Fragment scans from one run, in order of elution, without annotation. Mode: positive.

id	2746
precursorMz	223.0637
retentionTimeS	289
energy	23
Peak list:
114.845   10%
127.035   10%
202.089   20%
223.064   100%

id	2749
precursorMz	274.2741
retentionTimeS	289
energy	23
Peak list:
61.089   5%
162.845   6%
224.987   5%
274.274   100%

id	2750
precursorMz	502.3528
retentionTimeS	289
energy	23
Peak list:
82.919   34%
115.899   35%
296.035   35%
299.063   100%
310.096   38%

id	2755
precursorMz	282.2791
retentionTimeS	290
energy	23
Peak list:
196.849   12%
202.066   23%
282.279   100%

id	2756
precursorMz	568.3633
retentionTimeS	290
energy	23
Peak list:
65.286   95%
70.519   76%
75.732   79%
86.797   93%
96.318   100%
138.624   67%
153.557   81%
158.929   75%
191.638   92%
306.728   72%

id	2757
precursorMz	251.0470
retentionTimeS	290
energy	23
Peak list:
75.044   5%
135.080   19%
223.158   4%
225.988   3%
251.047   100%

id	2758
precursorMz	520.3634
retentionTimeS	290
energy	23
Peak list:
93.118   75%
115.922   94%
129.121   84%
215.984   100%
294.730   83%
304.258   96%
376.395   85%
377.457   77%

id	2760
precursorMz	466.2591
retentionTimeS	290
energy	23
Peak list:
51.078   90%
53.000   82%
53.900   97%
59.934   82%
70.976   81%
94.095   93%
240.860   83%
315.096   100%
406.258   90%

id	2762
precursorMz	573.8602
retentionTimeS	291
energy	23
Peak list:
133.086   100%
270.206   69%
367.962   69%
396.454   62%
458.052   71%

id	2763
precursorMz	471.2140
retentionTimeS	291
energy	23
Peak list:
63.941   7%
198.832   8%
214.161   8%
342.323   7%
471.213   100%

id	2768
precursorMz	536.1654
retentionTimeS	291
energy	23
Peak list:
202.066   33%
212.219   19%
266.020   19%
281.052   25%
299.061   100%
336.880   20%
359.029   21%
410.741   25%
415.037   25%
503.107   25%

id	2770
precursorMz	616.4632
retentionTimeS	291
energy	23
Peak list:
64.977   32%
133.086   100%
387.388   39%
590.417   34%

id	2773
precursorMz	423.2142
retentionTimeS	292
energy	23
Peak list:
64.989   3%
78.093   3%
210.070   4%
283.177   3%
423.214   100%

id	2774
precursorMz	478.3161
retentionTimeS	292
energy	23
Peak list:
63.071   82%
64.024   95%
72.090   93%
85.977   100%
104.929   79%
378.458   92%

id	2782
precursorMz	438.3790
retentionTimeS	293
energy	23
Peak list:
73.071   100%
77.950   96%
189.182   84%
190.862   98%
267.241   90%
278.171   96%
334.902   88%

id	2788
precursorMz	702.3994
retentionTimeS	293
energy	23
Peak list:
92.895   53%
133.086   58%
177.112   54%
202.066   100%
239.045   60%
243.976   66%
259.016   57%
436.237   59%
503.306   85%

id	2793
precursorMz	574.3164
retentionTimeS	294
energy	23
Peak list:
61.928   73%
63.007   79%
128.877   100%
173.998   83%
308.823   87%
333.196   81%
349.021   87%
556.686   93%

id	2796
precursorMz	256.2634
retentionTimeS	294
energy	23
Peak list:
256.263   100%

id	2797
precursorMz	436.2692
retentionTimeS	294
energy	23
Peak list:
182.032   100%
336.261   90%
379.342   98%

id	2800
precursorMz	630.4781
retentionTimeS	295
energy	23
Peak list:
89.060   100%
153.975   64%
302.701   67%
439.666   76%

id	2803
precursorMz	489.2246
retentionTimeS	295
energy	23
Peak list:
54.014   3%
59.021   4%
61.949   3%
103.043   3%
127.962   3%
139.128   3%
178.839   3%
199.146   4%
489.224   100%

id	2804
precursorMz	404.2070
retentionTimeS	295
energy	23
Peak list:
63.896   84%
108.957   78%
281.293   87%
298.682   100%

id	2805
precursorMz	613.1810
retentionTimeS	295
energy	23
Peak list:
172.198   34%
275.803   31%
356.070   71%
357.069   92%
358.069   100%
421.196   36%
482.498   39%

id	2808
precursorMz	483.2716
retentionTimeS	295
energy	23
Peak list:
57.030   56%
70.054   52%
101.935   48%
107.967   59%
133.086   100%
185.092   53%
197.213   51%
290.952   51%
333.808   51%
467.355   90%

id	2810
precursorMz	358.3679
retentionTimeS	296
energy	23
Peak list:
231.271   4%
314.828   3%
332.658   4%
358.368   100%

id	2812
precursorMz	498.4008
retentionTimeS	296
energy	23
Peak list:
89.060   82%
105.043   52%
133.086   65%
192.845   45%
202.089   100%
291.070   74%
341.712   49%
434.654   54%
448.035   56%
465.753   45%

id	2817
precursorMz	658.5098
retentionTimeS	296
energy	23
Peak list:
126.952   34%
133.086   84%
163.187   33%
359.385   40%
377.082   38%
459.280   100%
497.265   36%

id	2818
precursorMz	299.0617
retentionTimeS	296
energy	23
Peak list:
98.903   20%
203.086   100%
205.148   21%
225.127   37%
299.062   55%

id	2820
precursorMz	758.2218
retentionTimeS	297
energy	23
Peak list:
167.055   13%
221.084   12%
239.095   21%
281.050   34%
299.062   100%
355.069   41%
359.028   38%
415.037   50%
429.089   57%
503.108   52%

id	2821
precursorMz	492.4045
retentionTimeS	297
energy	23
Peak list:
52.908   93%
60.071   87%
197.206   91%
269.067   90%
386.116   98%
394.773   88%
406.931   96%
440.307   100%

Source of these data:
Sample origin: Homo sapiens
Acquired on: Thermo Orbitrap Exploris 240
Study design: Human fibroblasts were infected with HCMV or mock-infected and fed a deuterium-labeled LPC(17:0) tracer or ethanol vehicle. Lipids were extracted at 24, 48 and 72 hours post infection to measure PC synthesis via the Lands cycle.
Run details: treatment: HCMV infection (TB40/E-GFP); time: 48 hours post infection; strain: HFF-hTERT fibroblasts; material: cultured fibroblast cells
Data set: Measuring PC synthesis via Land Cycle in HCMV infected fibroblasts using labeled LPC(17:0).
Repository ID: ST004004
